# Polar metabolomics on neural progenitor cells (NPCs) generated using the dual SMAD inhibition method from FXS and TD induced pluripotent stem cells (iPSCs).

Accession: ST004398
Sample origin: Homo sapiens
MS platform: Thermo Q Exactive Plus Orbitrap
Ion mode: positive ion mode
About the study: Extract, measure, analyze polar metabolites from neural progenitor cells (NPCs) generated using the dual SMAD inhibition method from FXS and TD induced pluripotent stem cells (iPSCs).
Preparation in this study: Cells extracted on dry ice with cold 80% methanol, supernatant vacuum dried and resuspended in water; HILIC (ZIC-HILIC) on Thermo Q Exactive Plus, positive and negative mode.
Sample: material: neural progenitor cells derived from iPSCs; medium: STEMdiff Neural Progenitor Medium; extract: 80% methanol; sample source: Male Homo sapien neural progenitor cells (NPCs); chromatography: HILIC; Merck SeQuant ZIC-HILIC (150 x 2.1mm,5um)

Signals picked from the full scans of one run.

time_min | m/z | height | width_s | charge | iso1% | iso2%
13.58 | 181.097 | 4.5e4 | 24 | - | - | -
13.58 | 115.054 | 4.3e4 | 14 | - | - | -
13.58 | 232.169 | 4.2e4 | 66 | - | - | -
13.58 | 170.092 | 4.2e4 | 33 | - | - | -
13.61 | 262.907 | 1.0e5 | 114 | - | - | -
13.61 | 165.071 | 7.3e4 | 168 | - | - | -
13.61 | 244.033 | 4.6e4 | 42 | - | - | -
13.61 | 180.044 | 4.0e4 | 17 | - | - | -
13.63 | 203.007 | 3.6e5 | 194 | - | - | -
13.63 | 300.891 | 5.8e4 | 81 | - | - | -
13.63 | 190.050 | 5.4e4 | 93 | - | - | -
13.63 | 340.884 | 4.4e4 | 9 | - | - | -
13.63 | 150.103 | 4.4e4 | 32 | - | - | -
13.65 | 88.095 | 4.7e4 | 13 | - | - | -
13.65 | 238.180 | 4.5e4 | 58 | - | - | -
13.65 | 315.272 | 4.3e4 | 17 | - | - | -
13.65 | 169.097 | 3.8e4 | 19 | - | - | -
13.68 | 242.999 | 8.0e4 | 117 | - | - | -
13.68 | 225.185 | 4.2e4 | 10 | - | - | -
13.68 | 115.076 | 4.1e4 | 17 | - | - | -
13.68 | 144.077 | 4.0e4 | 23 | - | - | -
13.68 | 302.196 | 3.8e4 | 10 | - | - | -
13.70 | 205.004 | 6.2e4 | 176 | - | - | -
13.70 | 281.938 | 3.5e4 | 13 | - | - | -
13.73 | 97.085 | 4.8e4 | 30 | - | - | -
13.73 | 82.066 | 4.5e4 | 13 | - | - | -
13.73 | 140.071 | 4.3e4 | 19 | - | - | -
13.73 | 325.143 | 3.9e4 | 12 | - | - | -
13.73 | 233.967 | 3.8e4 | 14 | - | - | -
13.75 | 211.169 | 4.8e4 | 115 | - | - | -
13.75 | 185.154 | 3.8e4 | 26 | - | - | -
13.75 | 182.092 | 3.7e4 | 17 | - | - | -
13.77 | 218.984 | 1.0e5 | 142 | - | - | -
13.77 | 214.099 | 4.6e4 | 39 | - | - | -
13.77 | 398.232 | 4.0e4 | 13 | - | - | -
13.77 | 150.066 | 3.8e4 | 22 | - | - | -
13.77 | 111.081 | 3.7e4 | 16 | - | - | -
13.77 | 209.117 | 3.4e4 | 23 | - | - | -
13.80 | 93.070 | 4.1e4 | 10 | - | - | -
13.82 | 201.973 | 1.8e5 | 210 | - | - | -
